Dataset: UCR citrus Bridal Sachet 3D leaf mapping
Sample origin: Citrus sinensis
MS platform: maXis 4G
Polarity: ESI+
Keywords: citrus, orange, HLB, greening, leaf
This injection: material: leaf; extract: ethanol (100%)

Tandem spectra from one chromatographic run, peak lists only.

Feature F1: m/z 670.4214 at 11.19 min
m/e | RelativeIntensity
127.0319 | 2
215.0904 | 1
232.0899 | 2
243.1177 | 3
347.1685 | 2
419.2235 | 3
649.4662 | 2
666.4714 | 3
667.4771 | 5
670.4210 | 100

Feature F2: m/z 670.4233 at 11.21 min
m/e | RelativeIntensity
89.0545 | 2
171.0613 | 2
185.0725 | 2
188.0633 | 2
243.1181 | 4
597.3225 | 4
666.4679 | 2
667.4770 | 6
668.4050 | 2
670.4215 | 100

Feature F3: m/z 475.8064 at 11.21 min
m/e | RelativeIntensity
89.0555 | 65
113.1301 | 29
133.0829 | 100
188.1035 | 45
232.1255 | 27
309.1939 | 38
411.2309 | 55
459.2828 | 40
467.3005 | 69
473.3288 | 45

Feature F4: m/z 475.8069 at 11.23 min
m/e | RelativeIntensity
89.0570 | 100
113.1308 | 64
133.0897 | 71
165.0883 | 58
221.1413 | 59
269.9779 | 53
408.7625 | 57
459.2845 | 80
464.8076 | 85
475.8032 | 62

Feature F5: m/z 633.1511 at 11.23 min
m/e | RelativeIntensity
223.0613 | 21
225.0454 | 17
299.0748 | 11
301.0585 | 9
355.0685 | 8
357.0711 | 13
371.1063 | 10
372.1027 | 20
373.1035 | 20
633.1495 | 100

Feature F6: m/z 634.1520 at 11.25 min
m/e | RelativeIntensity
223.0657 | 6
225.0468 | 9
227.0414 | 7
302.0621 | 7
357.0671 | 10
358.0707 | 7
372.1025 | 10
373.1003 | 12
374.1009 | 13
634.1515 | 100

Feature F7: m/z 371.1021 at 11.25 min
m/e | RelativeIntensity
91.0609 | 15
167.0541 | 26
268.9854 | 13
285.0123 | 87
286.0125 | 20
299.0571 | 16
299.0779 | 17
355.0738 | 100
356.0757 | 56
357.0736 | 17

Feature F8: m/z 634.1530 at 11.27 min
m/e | RelativeIntensity
223.0655 | 8
225.0446 | 9
227.0403 | 8
300.0635 | 9
301.0604 | 9
357.0718 | 11
373.1008 | 16
374.1024 | 11
375.0967 | 9
634.1528 | 100

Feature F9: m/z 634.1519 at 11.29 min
m/e | RelativeIntensity
225.0420 | 9
286.0076 | 5
299.0764 | 5
300.0726 | 8
301.0620 | 10
357.0701 | 7
358.0738 | 5
373.1019 | 10
374.0990 | 8
634.1530 | 100

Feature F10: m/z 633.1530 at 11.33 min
m/e | RelativeIntensity
209.0298 | 10
223.0615 | 18
225.0429 | 23
299.0643 | 11
356.0753 | 14
357.0566 | 14
359.0613 | 11
373.0988 | 10
617.4023 | 10
633.1472 | 100

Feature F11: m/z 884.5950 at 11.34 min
m/e | RelativeIntensity
89.0549 | 10
133.0891 | 8
147.0803 | 8
233.1904 | 20
234.1926 | 9
277.2156 | 26
417.2202 | 5
713.4511 | 9
867.5551 | 12
884.5954 | 100

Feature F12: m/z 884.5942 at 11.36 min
m/e | RelativeIntensity
89.0581 | 9
121.0606 | 10
133.0869 | 6
135.0805 | 6
233.1917 | 20
277.2177 | 15
278.2247 | 10
714.4633 | 6
867.5751 | 9
884.5982 | 100

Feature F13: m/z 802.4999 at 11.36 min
m/e | RelativeIntensity
184.0786 | 3
233.1806 | 3
287.1434 | 4
435.2205 | 3
479.2483 | 3
551.3043 | 4
798.5411 | 8
799.5441 | 5
800.5198 | 3
802.5009 | 100

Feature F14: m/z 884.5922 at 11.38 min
m/e | RelativeIntensity
89.0561 | 9
121.0633 | 15
133.0831 | 14
147.0827 | 9
177.1104 | 7
233.1905 | 28
277.2166 | 16
713.4330 | 7
867.5787 | 12
884.5924 | 100

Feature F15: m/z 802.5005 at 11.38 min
m/e | RelativeIntensity
232.0923 | 4
243.1189 | 3
287.1519 | 6
288.1490 | 3
375.1960 | 5
551.3016 | 6
567.3038 | 3
798.5566 | 8
799.5457 | 7
802.5013 | 100

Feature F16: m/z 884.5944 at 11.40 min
m/e | RelativeIntensity
89.0559 | 12
133.0839 | 9
163.1161 | 6
233.1883 | 9
277.2150 | 8
713.4471 | 5
715.4484 | 6
867.5585 | 13
868.5540 | 5
884.5895 | 100

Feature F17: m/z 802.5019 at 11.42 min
m/e | RelativeIntensity
89.0535 | 4
199.0916 | 3
243.1153 | 3
246.1097 | 4
375.2041 | 4
567.2899 | 4
669.4263 | 5
798.5494 | 14
799.5518 | 3
802.4993 | 100

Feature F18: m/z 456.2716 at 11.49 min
m/e | RelativeIntensity
87.0419 | 6
166.0901 | 6
171.0560 | 6
177.1109 | 6
188.1073 | 12
234.1928 | 6
336.2030 | 7
363.1834 | 10
453.8016 | 7
456.2693 | 100

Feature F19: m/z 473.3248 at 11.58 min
m/e | RelativeIntensity
89.0550 | 57
133.0832 | 55
177.1143 | 34
277.2201 | 36
305.1323 | 42
359.2077 | 78
361.1957 | 100
417.2652 | 61
471.3334 | 47
473.3239 | 78

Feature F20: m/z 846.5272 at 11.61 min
m/e | RelativeIntensity
133.0855 | 5
184.8868 | 3
215.0899 | 3
262.1030 | 4
277.2245 | 4
347.1644 | 3
773.4341 | 4
808.0133 | 13
842.5801 | 15
846.5269 | 100

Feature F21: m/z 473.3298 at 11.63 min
m/e | RelativeIntensity
89.0560 | 100
133.0801 | 33
165.0857 | 44
277.2198 | 45
359.2079 | 86
409.2622 | 29
411.2191 | 24
464.8495 | 22
467.2886 | 24
471.3344 | 67

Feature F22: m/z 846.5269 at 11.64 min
m/e | RelativeIntensity
133.0883 | 6
225.0398 | 4
243.1141 | 4
259.1132 | 5
435.2269 | 5
773.4178 | 6
808.0063 | 9
842.5735 | 16
843.5831 | 11
846.5251 | 100

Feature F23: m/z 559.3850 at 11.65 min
m/e | RelativeIntensity
133.0862 | 55
221.1369 | 20
233.1903 | 24
277.2150 | 30
321.2474 | 15
447.2617 | 27
522.3047 | 15
552.8948 | 17
557.4593 | 17
559.3884 | 100

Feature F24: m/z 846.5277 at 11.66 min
m/e | RelativeIntensity
215.0880 | 3
243.1186 | 5
713.4381 | 5
773.4306 | 6
807.9920 | 6
842.5787 | 12
843.5789 | 6
843.6307 | 4
844.5905 | 4
846.5284 | 100

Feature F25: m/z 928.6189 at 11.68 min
m/e | RelativeIntensity
133.0854 | 21
177.1166 | 24
233.1933 | 33
277.2212 | 22
361.2408 | 22
757.4628 | 52
758.4822 | 23
911.6030 | 19
923.9983 | 26
928.6125 | 100

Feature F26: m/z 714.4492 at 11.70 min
m/e | RelativeIntensity
199.0908 | 4
262.2546 | 4
287.1491 | 4
375.1993 | 3
391.1966 | 2
463.2488 | 3
642.3482 | 2
696.5545 | 3
710.4977 | 2
714.4489 | 100

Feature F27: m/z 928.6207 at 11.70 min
m/e | RelativeIntensity
165.0934 | 10
233.1897 | 23
247.2019 | 13
542.3286 | 10
625.4026 | 13
757.4742 | 33
911.6002 | 11
923.9854 | 11
924.0291 | 11
928.6204 | 100

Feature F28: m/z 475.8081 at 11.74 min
m/e | RelativeIntensity
89.0558 | 45
133.0798 | 45
276.1590 | 27
277.2155 | 29
408.7591 | 38
451.2305 | 24
459.2804 | 45
467.2956 | 100
473.3312 | 35
475.8023 | 34

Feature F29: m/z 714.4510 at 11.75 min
m/e | RelativeIntensity
199.0883 | 3
227.1272 | 2
234.1943 | 2
262.2526 | 3
375.1942 | 2
463.2509 | 3
479.2451 | 2
710.4872 | 4
711.4979 | 2
714.4489 | 100

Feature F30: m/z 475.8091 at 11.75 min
m/e | RelativeIntensity
89.0551 | 63
133.0853 | 100
144.0733 | 39
165.0900 | 58
233.1859 | 68
265.1659 | 32
409.2534 | 39
459.2806 | 35
464.8235 | 62
473.3363 | 57

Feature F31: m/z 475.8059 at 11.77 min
m/e | RelativeIntensity
89.0568 | 51
133.0842 | 100
135.0787 | 39
177.1105 | 38
221.1280 | 41
277.2253 | 55
370.2354 | 39
411.2368 | 48
459.2850 | 47
465.3045 | 30

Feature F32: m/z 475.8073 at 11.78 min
m/e | RelativeIntensity
89.0559 | 81
133.0867 | 100
177.1097 | 51
221.1320 | 60
233.1951 | 47
277.2265 | 51
370.2306 | 57
408.7457 | 54
459.2751 | 62
465.3088 | 47

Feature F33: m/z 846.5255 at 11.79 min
m/e | RelativeIntensity
216.0937 | 5
233.1902 | 5
271.1550 | 6
419.2267 | 9
713.4557 | 6
808.0010 | 7
842.5775 | 13
843.5999 | 8
844.5953 | 6
846.5294 | 100

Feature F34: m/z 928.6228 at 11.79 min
m/e | RelativeIntensity
87.0388 | 15
233.1913 | 20
277.2147 | 11
757.4827 | 18
758.4715 | 21
802.1940 | 13
911.5915 | 23
924.0165 | 14
925.4833 | 13
928.6214 | 100

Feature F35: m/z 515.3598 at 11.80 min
m/e | RelativeIntensity
89.0616 | 32
121.0631 | 29
133.0833 | 84
209.1168 | 25
277.2155 | 40
321.2396 | 31
403.2375 | 39
505.7991 | 26
509.3293 | 25
515.3622 | 100

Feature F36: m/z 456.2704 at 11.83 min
m/e | RelativeIntensity
89.0576 | 10
166.0888 | 18
270.1452 | 10
271.1483 | 8
292.1906 | 7
363.1787 | 7
389.2138 | 8
391.2021 | 6
409.2592 | 8
456.2729 | 100

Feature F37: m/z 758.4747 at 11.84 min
m/e | RelativeIntensity
127.0300 | 2
171.0613 | 2
199.0935 | 4
243.1138 | 2
271.1589 | 2
392.2322 | 2
754.5364 | 4
755.5261 | 4
756.5124 | 4
758.4744 | 100

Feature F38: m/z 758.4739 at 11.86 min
m/e | RelativeIntensity
243.1198 | 2
262.1013 | 3
331.1692 | 2
420.2265 | 2
507.2732 | 3
523.2701 | 3
754.5239 | 3
755.5416 | 3
756.5238 | 3
758.4778 | 100

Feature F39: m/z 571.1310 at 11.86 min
m/e | RelativeIntensity
121.0615 | 12
133.0845 | 10
233.1858 | 17
277.2202 | 12
299.0627 | 16
301.0649 | 10
505.1084 | 10
543.1033 | 9
559.3871 | 21
571.1325 | 100

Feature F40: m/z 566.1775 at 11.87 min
m/e | RelativeIntensity
167.0582 | 16
283.0312 | 17
299.0612 | 100
300.0601 | 19
301.0538 | 14
344.9789 | 21
503.1073 | 72
504.1093 | 29
505.1100 | 22
563.3022 | 14

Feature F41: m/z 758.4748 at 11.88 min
m/e | RelativeIntensity
133.0833 | 2
155.0678 | 3
331.1784 | 3
419.2327 | 2
479.2442 | 2
685.3676 | 3
686.3723 | 2
754.5241 | 5
755.4542 | 3
758.4769 | 100

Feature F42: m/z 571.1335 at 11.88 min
m/e | RelativeIntensity
133.0820 | 19
233.1885 | 29
277.2166 | 39
299.0631 | 23
301.0615 | 24
505.1040 | 20
506.1093 | 15
559.3887 | 30
569.3144 | 15
571.1335 | 100

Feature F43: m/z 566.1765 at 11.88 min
m/e | RelativeIntensity
225.0433 | 17
282.2814 | 19
299.0619 | 100
300.0635 | 25
301.0618 | 14
359.0257 | 14
503.1114 | 64
504.1075 | 29
505.1018 | 30
563.3038 | 29

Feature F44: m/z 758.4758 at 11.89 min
m/e | RelativeIntensity
243.1208 | 4
271.1494 | 3
331.1695 | 2
419.2213 | 3
523.2699 | 2
551.2952 | 2
754.5175 | 3
755.4627 | 2
755.5334 | 3
758.4768 | 100

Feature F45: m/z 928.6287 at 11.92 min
m/e | RelativeIntensity
87.0420 | 59
177.1108 | 53
184.8905 | 50
233.1927 | 100
277.2233 | 57
669.4153 | 52
757.4651 | 77
758.4744 | 44
759.4780 | 42
912.5994 | 59

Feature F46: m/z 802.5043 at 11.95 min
m/e | RelativeIntensity
133.0840 | 3
200.1093 | 3
262.0995 | 3
271.1583 | 4
287.1451 | 4
375.1976 | 3
479.2568 | 4
551.2982 | 3
798.5485 | 17
802.5021 | 100

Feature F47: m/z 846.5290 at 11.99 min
m/e | RelativeIntensity
227.1187 | 4
243.1292 | 5
278.2122 | 3
639.3611 | 3
773.4240 | 3
808.0350 | 5
842.5702 | 7
843.5769 | 10
844.5566 | 7
846.5294 | 100

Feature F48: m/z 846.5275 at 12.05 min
m/e | RelativeIntensity
419.2237 | 5
611.3249 | 5
707.1872 | 5
708.1693 | 7
709.1675 | 8
713.4530 | 8
807.9967 | 4
842.5752 | 8
843.5732 | 5
846.5255 | 100

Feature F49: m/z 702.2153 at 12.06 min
m/e | RelativeIntensity
223.0637 | 42
225.0428 | 39
285.0108 | 35
297.0830 | 32
299.0636 | 48
355.0701 | 48
371.1035 | 100
372.1027 | 34
429.0894 | 25
445.1210 | 36

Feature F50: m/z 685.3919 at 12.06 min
m/e | RelativeIntensity
223.0638 | 16
285.0060 | 16
299.0629 | 22
355.0717 | 14
356.0762 | 12
359.0349 | 14
360.0286 | 10
371.1023 | 32
683.4005 | 21
685.3983 | 100

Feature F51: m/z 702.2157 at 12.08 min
m/e | RelativeIntensity
223.0623 | 72
225.0471 | 100
285.0099 | 56
299.0642 | 79
355.0695 | 76
356.0724 | 42
359.0288 | 39
371.1032 | 79
373.0988 | 41
445.1232 | 47

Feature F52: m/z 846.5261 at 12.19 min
m/e | RelativeIntensity
229.1020 | 4
435.2213 | 4
436.2221 | 4
507.2806 | 5
713.4338 | 5
808.0127 | 10
842.5720 | 9
843.5066 | 4
843.5857 | 10
846.5244 | 100

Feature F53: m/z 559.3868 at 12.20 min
m/e | RelativeIntensity
89.0520 | 56
121.0702 | 59
133.0927 | 56
177.1078 | 47
210.1145 | 52
233.1906 | 61
234.1912 | 47
277.2104 | 68
447.2567 | 61
559.3922 | 100

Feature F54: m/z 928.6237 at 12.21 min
m/e | RelativeIntensity
89.0554 | 15
133.0804 | 10
147.0825 | 11
233.1875 | 16
277.2177 | 12
757.4697 | 46
758.4719 | 18
911.5984 | 12
926.6515 | 9
928.6234 | 100

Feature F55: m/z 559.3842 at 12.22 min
m/e | RelativeIntensity
89.0557 | 46
121.0625 | 26
133.0843 | 78
177.1121 | 35
221.1355 | 28
277.2094 | 46
447.2596 | 30
552.8640 | 38
553.3871 | 20
559.3907 | 100

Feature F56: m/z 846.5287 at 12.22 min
m/e | RelativeIntensity
89.0568 | 4
479.2627 | 3
551.3029 | 3
713.4378 | 5
807.9961 | 4
842.5149 | 3
842.5706 | 13
843.5771 | 11
844.5732 | 4
846.5264 | 100

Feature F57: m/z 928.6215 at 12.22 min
m/e | RelativeIntensity
233.1856 | 24
277.2145 | 8
311.3140 | 8
495.4109 | 10
669.4238 | 8
757.4690 | 42
758.4758 | 30
759.5062 | 9
924.0184 | 17
928.6182 | 100

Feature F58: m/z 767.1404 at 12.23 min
m/e | RelativeIntensity
167.0556 | 24
175.1357 | 16
225.0391 | 15
226.0461 | 13
625.3809 | 15
647.8514 | 18
713.4434 | 16
728.1340 | 15
763.5451 | 23
767.1396 | 100

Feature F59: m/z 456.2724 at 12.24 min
m/e | RelativeIntensity
80.9476 | 6
133.0863 | 12
147.0752 | 6
188.0881 | 7
198.1868 | 7
199.1249 | 7
210.1206 | 7
244.8450 | 8
304.1955 | 6
456.2720 | 100

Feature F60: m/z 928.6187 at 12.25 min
m/e | RelativeIntensity
89.0558 | 26
131.0694 | 12
133.0831 | 12
163.1147 | 12
177.1115 | 16
219.1733 | 11
233.1921 | 16
757.4720 | 53
758.4745 | 25
928.6143 | 100
